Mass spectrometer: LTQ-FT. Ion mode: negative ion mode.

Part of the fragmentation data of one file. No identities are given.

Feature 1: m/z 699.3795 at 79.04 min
strong (>30%): 653.236
medium (5-30%): 397.290

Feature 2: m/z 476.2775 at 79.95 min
strong (>30%): 279.253

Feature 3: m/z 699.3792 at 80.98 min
strong (>30%): 653.318
medium (5-30%): 397.156

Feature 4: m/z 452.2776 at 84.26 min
strong (>30%): 255.266

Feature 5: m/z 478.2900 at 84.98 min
strong (>30%): 281.279
weak (<5%): 213.947

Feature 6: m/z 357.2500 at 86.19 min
strong (>30%): 339.249
medium (5-30%): 341.265 323.227 285.178
weak (<5%): 315.340 215.145 299.284 229.240 243.041 171.089

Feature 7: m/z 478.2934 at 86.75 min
strong (>30%): 281.285

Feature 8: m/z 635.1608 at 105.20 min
strong (>30%): 299.096
medium (5-30%): 284.060 593.270 575.176 341.093
weak (<5%): 488.754 588.985 560.838 473.127
